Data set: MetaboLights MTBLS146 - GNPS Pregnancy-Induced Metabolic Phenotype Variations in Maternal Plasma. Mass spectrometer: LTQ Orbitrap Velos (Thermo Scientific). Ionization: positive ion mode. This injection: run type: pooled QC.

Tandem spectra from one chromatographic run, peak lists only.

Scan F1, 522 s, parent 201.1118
mz,intensity
101.0991,3
111.0824,24
129.0515,86
147.0827,6
155.0338,8
165.0782,3
169.1026,5
171.0314,3
173.0385,4
183.1166,100
184.0719,5

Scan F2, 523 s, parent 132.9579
mz,intensity
87.0417,14
88.0810,9
88.9974,100
90.0241,5
101.0206,62
115.0649,5

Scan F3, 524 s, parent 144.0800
mz,intensity
88.1214,11
98.0078,94
99.1266,25
100.0420,16
100.9941,26
102.1402,14
109.0663,4
112.0745,100
113.0423,4
114.1115,6
116.1245,38
117.1105,51
126.1529,64
127.0949,79
128.1072,7

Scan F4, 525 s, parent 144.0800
mz,intensity
84.0896,45
85.0601,9
86.0943,4
88.0310,14
99.1119,28
101.0534,23
102.0038,23
111.1425,7
112.1485,93
114.1352,8
115.0495,10
116.1268,37
117.1380,91
118.0941,4
126.1473,56
127.0241,100
128.1333,5

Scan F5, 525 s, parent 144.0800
mz,intensity
88.1214,10
101.0597,13
102.0491,7
111.0140,3
112.0886,39
116.1379,13
126.0851,25
127.0762,100

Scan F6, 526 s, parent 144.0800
mz,intensity
57.0804,8
85.0630,6
97.1346,11
101.0508,6
114.1494,3
115.0824,10
117.1503,44
127.0903,100

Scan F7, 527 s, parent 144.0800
mz,intensity
84.0524,11
98.1064,31
99.1348,20
101.0197,8
111.0901,3
112.0794,41
115.0112,16
116.0974,22
117.1437,44
118.1479,10
126.0483,19
127.0070,100

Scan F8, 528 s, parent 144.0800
mz,intensity
72.0998,7
84.1043,10
85.0212,9
99.1029,21
112.0693,39
113.1341,4
116.0861,6
117.0938,66
118.1334,6
126.1289,14
127.1079,100
128.1536,4
139.9918,4

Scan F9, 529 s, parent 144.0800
mz,intensity
70.0416,5
84.0393,17
85.0988,12
98.1313,38
100.0333,4
101.0457,5
102.1261,7
112.0614,36
115.1233,10
116.0405,19
126.1328,15
127.1139,100
131.0466,5

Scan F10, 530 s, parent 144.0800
mz,intensity
99.0415,24
101.0743,10
110.9838,4
116.0732,11
117.1489,49
125.9931,31
127.0304,100
128.1565,3
130.1676,5

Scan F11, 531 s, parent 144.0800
mz,intensity
88.0889,4
99.1155,27
112.1142,26
113.0551,7
117.0413,14
126.1449,27
127.0293,100

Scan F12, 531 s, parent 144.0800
mz,intensity
99.1006,29
100.9947,6
102.0325,6
112.0969,35
116.1290,14
117.0961,18
118.1400,8
126.1698,6
127.1346,100

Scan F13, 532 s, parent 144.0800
mz,intensity
98.1180,30
99.1330,26
116.0856,6
117.0619,20
126.1689,21
127.0865,100

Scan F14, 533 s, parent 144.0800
mz,intensity
84.1044,19
88.0943,7
99.0068,31
100.0350,13
101.0754,10
111.0294,3
112.0146,33
116.1278,19
117.0948,18
126.9972,100

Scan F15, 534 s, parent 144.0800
mz,intensity
84.1105,17
85.0474,6
99.1369,31
102.1409,12
109.0760,4
117.1072,15
127.0450,100

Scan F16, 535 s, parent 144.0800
mz,intensity
84.1189,16
87.9943,5
99.1021,30
100.9740,4
102.1153,4
113.0814,3
115.0433,5
116.0406,7
117.0924,14
126.0409,18
127.0413,100
127.9002,6

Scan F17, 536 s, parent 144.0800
mz,intensity
98.1231,21
99.1082,34
101.1358,5
112.1122,46
113.1550,3
117.1022,6
127.1040,100

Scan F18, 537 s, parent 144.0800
mz,intensity
98.1070,23
99.0418,36
101.0438,6
102.1406,10
117.1452,5
126.0605,11
127.0236,100

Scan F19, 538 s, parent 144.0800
mz,intensity
84.0902,18
85.0667,3
99.0659,35
100.0499,4
100.9420,10
102.0636,6
111.1089,4
112.0556,47
115.0957,4
117.0660,4
125.9945,15
127.0313,100

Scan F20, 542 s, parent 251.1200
mz,intensity
190.9963,7
204.9941,10
207.0711,6
209.0636,3
219.0099,21
223.0400,100
233.1290,13

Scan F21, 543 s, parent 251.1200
mz,intensity
191.0685,5
204.9637,10
207.0365,6
209.1160,5
218.9615,24
222.9863,100
233.1137,14
236.8567,4

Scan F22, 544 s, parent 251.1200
mz,intensity
191.0020,4
204.9786,10
206.2367,3
207.0512,6
208.9723,3
218.9992,21
222.9905,100
233.1216,15
236.9788,3

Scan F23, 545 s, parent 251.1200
mz,intensity
191.0816,5
204.9625,9
207.0093,6
209.0344,4
218.9968,18
223.0017,100
233.1278,12

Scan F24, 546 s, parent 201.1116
mz,intensity
111.0517,27
129.0683,99
147.1423,7
155.0893,7
156.9926,3
165.1924,3
169.0376,7
171.0321,3
173.0512,4
183.0860,100
186.1175,4

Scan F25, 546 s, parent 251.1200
mz,intensity
191.0752,6
193.1384,3
205.0087,10
206.2022,4
207.0270,5
209.0403,3
219.0105,25
223.0215,100
233.1713,15

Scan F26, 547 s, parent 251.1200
mz,intensity
191.1208,5
204.9710,7
207.0840,5
209.0854,3
215.2655,4
219.0368,22
223.0139,100
233.1205,13
237.0681,3

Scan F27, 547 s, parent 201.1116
mz,intensity
101.1280,5
111.0975,28
129.0873,84
147.1164,6
155.0578,5
169.1045,6
173.0841,6
183.1046,100

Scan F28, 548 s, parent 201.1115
mz,intensity
101.1217,4
111.0755,22
129.0632,92
147.1537,5
155.0607,5
157.0331,4
169.0576,9
173.1627,5
183.1007,100
186.0963,5

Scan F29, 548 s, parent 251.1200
mz,intensity
191.0695,5
205.0086,9
207.0182,4
209.0792,4
218.9935,18
223.0157,100
233.1314,13
236.8630,3

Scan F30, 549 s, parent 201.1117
mz,intensity
111.1081,27
129.0923,85
147.1070,7
155.0935,4
169.0468,7
183.1114,100
186.1985,3

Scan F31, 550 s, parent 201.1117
mz,intensity
111.0960,26
129.1131,88
145.1593,3
147.1046,6
155.1929,5
157.1686,3
169.0411,6
173.1812,4
183.1444,100

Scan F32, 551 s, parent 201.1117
mz,intensity
111.0896,27
129.0963,84
147.0563,6
155.0446,5
157.0821,4
169.1250,9
170.9991,3
173.1652,5
183.1242,100

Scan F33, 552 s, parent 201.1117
mz,intensity
111.0663,26
129.0544,79
145.1720,3
147.0820,7
155.0363,4
157.0682,3
169.0171,7
171.0036,4
173.0593,4
183.0514,100

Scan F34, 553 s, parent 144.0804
mz,intensity
85.0722,5
100.0034,6
101.0111,17
102.0798,6
113.0977,5
115.1038,7
117.1390,11
127.0862,100

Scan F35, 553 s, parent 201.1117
mz,intensity
101.1059,4
111.0904,26
129.0460,95
147.0745,7
155.0555,6
169.1086,7
171.0375,4
173.1471,4
183.0981,100

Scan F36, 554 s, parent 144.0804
mz,intensity
84.1153,19
98.1070,38
99.0786,27
100.0693,5
101.0473,13
102.0381,4
112.0858,46
115.0757,4
126.1121,24
127.0683,100

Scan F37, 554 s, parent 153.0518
mz,intensity
79.0501,3
93.1255,13
109.1374,13
121.0445,100
123.0531,4
125.1010,55
135.0708,97
136.1022,7
139.1581,12

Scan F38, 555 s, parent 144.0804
mz,intensity
84.1067,29
85.0118,7
98.1200,46
99.0721,22
100.1285,4
101.0459,20
108.9781,6
111.0947,7
112.1076,77
113.0531,5
115.0240,5
116.1080,21
117.0556,6
126.0841,24
127.0754,100
128.0873,5

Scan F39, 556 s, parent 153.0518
mz,intensity
107.0764,17
111.1377,11
121.0864,100
123.0288,5
125.1057,41
135.0942,86
136.0986,8
139.0693,7

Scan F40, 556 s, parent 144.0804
mz,intensity
84.0737,29
85.0129,5
99.0547,35
100.0307,9
100.9535,19
112.0652,71
112.9813,6
114.9819,5
116.1152,14
117.0759,6
126.0886,29
127.0518,100

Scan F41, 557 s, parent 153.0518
mz,intensity
83.0458,5
93.0787,9
97.0886,6
107.1481,13
109.1291,10
111.0933,23
121.0279,100
123.0359,3
125.0752,49
135.0829,80
136.1006,6
138.9952,7

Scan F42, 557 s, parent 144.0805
mz,intensity
85.1132,5
98.1367,46
99.0605,28
100.0855,8
100.9966,19
102.1330,10
109.1470,3
112.0588,68
113.0767,4
114.9881,7
116.1067,17
117.1386,5
126.0476,18
127.0779,100
128.0755,4
129.1530,4

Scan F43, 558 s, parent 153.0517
mz,intensity
83.0634,5
97.0916,4
109.1363,9
110.0703,4
121.0719,100
125.0762,46
135.0609,86
136.0901,8
139.1159,10

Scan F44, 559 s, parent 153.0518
mz,intensity
81.0705,4
93.1135,14
109.1365,8
111.1205,17
121.0412,100
123.0806,5
125.0883,43
135.0516,74
136.1518,5
139.0930,9

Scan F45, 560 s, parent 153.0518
mz,intensity
83.0957,5
95.0685,3
109.0956,8
121.0659,100
125.0732,39
135.0432,70
136.1312,7
139.1183,11

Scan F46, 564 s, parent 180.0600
mz,intensity
105.0427,100
134.0815,4
152.0468,11
162.0675,32

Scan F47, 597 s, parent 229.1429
mz,intensity
111.1210,7
129.1011,40
141.1377,6
147.0734,49
183.0549,3
185.0927,3
187.1108,4
193.1198,14
197.0657,6
201.0877,5
211.1730,100

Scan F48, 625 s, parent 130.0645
mz,intensity
84.0822,100
85.0906,8
86.0516,10
87.0158,26
96.9610,4
99.1334,7
113.0918,16

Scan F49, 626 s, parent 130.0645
mz,intensity
84.1146,100
85.0804,8
86.1197,11
87.1075,33
98.1205,5
113.1534,25

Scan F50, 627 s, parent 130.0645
mz,intensity
56.0448,8
59.9858,4
73.0405,5
85.1209,35
86.0566,47
86.9839,100
88.1200,51
91.1105,9
97.0716,6
98.0304,34
98.9854,24
103.0636,17
110.0818,6
112.1423,99

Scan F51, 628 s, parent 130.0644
mz,intensity
56.0403,20
72.1002,14
74.0760,49
83.0393,4
85.0807,59
86.0971,35
87.0136,100
91.0623,7
96.0775,7
97.0870,6
98.1182,22
99.0672,24
100.0292,4
101.0620,36
110.1112,17
111.0857,5
112.1474,83
114.9750,7

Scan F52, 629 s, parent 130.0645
mz,intensity
70.0073,6
84.0852,100
85.0665,6
86.0265,16
87.0694,25
88.0825,9
99.0850,5
113.0710,10

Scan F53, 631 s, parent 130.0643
mz,intensity
54.9817,4
87.0459,100
97.0812,10
98.1252,53
100.9946,6
103.1319,7
113.0632,55
117.1216,4

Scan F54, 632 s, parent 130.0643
mz,intensity
84.0990,100
85.0987,7
87.0500,22
99.1256,7
112.1115,21
116.1496,4

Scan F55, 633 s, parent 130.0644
mz,intensity
84.0902,100
86.0642,7
87.0421,22
99.0521,4

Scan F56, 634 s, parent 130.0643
mz,intensity
84.0801,100
85.1108,6
86.1162,9
87.0760,33
99.1105,12
103.0729,4

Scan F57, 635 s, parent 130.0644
mz,intensity
84.1067,100
85.0503,9
86.1148,12
87.0325,28
98.1331,9
103.0999,3

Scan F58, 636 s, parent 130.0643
mz,intensity
84.1039,100
85.1085,6
86.1021,11
87.0183,27
99.0997,5
102.1329,21

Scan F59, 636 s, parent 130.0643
mz,intensity
56.0330,3
58.0710,4
74.0922,14
84.0685,100
85.0336,19
86.1106,9
87.0580,48
88.1142,14
98.1010,13
99.1060,5
102.0787,22
112.1006,15
113.1491,21

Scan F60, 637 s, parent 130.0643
mz,intensity
81.0252,5
85.0908,27
87.0491,91
88.1135,27
89.1021,5
101.1128,3
102.1380,100
103.0854,9
109.1059,6
113.0577,41
116.1274,4
121.0454,4

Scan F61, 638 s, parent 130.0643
mz,intensity
84.0695,100
86.0589,11
87.0506,30
88.1260,9
98.0635,12
99.0344,11
101.0829,5
112.1328,19

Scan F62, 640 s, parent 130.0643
mz,intensity
74.1022,10
84.0674,100
87.0032,35
99.1333,4
100.1392,3
112.0870,23

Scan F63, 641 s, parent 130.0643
mz,intensity
58.0848,6
72.0912,10
74.0936,33
85.0539,29
86.0476,25
86.9845,100
98.0786,15
100.0717,4
101.0193,5
102.0288,59
103.0843,9
112.1466,71
113.1503,30
122.1599,3

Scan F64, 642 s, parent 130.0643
mz,intensity
74.0739,9
84.0335,100
86.0889,11
86.9807,35
91.1270,3
98.1376,6
102.0692,30
112.1530,18

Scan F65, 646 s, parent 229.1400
mz,intensity
111.0838,10
129.0530,40
141.1490,5
147.0236,43
173.1119,3
183.0663,4
185.1030,4
187.0751,8
193.0751,12
197.0406,10
199.1160,4
201.1142,11
211.0921,100
212.1397,7

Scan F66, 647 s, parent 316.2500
mz,intensity
155.1458,19
255.2261,4
256.2401,11
257.2333,100
298.2595,6

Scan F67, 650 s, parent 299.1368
mz,intensity
198.1295,6
212.1868,8
225.1338,7
226.1827,13
227.1855,6
238.1830,7
239.2088,19
240.1938,22
253.2362,6
254.2154,16
255.2248,18
256.2104,9
257.2264,20
271.2492,100
272.2271,11
281.2424,12
282.1974,17
284.2061,28

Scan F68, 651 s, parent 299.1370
mz,intensity
198.0720,7
211.1259,6
212.1335,8
225.1320,9
226.1183,13
238.1630,7
239.1635,20
240.1552,25
253.1998,6
254.1692,16
255.1990,18
256.1920,7
257.1729,18
271.1981,100
272.1659,11
281.2396,17
282.1857,17
284.1809,27

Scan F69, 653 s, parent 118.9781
mz,intensity
87.0171,12
88.9838,100
91.0841,17
105.0468,5

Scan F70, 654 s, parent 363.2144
mz,intensity
121.1052,12
223.1411,5
225.1642,6
241.2126,10
249.2142,9
251.2286,8
267.2494,31
269.2459,15
279.2717,8
281.2379,19
285.3470,9
291.2643,18
297.2402,21
299.2850,7
309.2465,65
315.3246,8
327.2739,100
345.3070,64

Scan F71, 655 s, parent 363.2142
mz,intensity
121.1020,11
223.1607,7
225.2756,5
241.2487,7
249.2459,8
251.2682,9
267.2733,30
269.2809,17
279.2816,9
281.2737,15
285.3466,8
291.2774,17
297.2738,21
299.3073,6
309.3141,60
315.2727,8
327.3104,100
345.2737,64

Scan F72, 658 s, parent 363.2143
mz,intensity
121.0958,12
241.2237,8
249.2140,9
251.1413,9
267.2212,29
269.2280,16
279.3003,7
281.2540,16
285.2112,7
291.2439,20
297.2276,21
299.3037,7
301.3336,6
309.2594,61
315.2136,7
327.2531,100
335.2148,7
345.2810,62

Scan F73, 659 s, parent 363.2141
mz,intensity
121.1330,12
225.2469,5
241.2620,8
249.3003,9
251.2590,9
267.2848,30
269.3030,15
279.2773,9
281.3114,17
285.2963,7
291.3362,18
297.3200,21
299.3359,5
309.3198,61
315.3017,7
327.3364,100
345.3276,64
363.2182,12

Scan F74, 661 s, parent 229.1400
mz,intensity
111.1001,6
129.1062,30
141.0537,4
147.0939,36
173.1383,4
176.1163,10
183.1384,5
187.1075,7
193.1061,11
194.2218,15
197.1729,9
201.1141,8
211.1364,100
212.2033,14
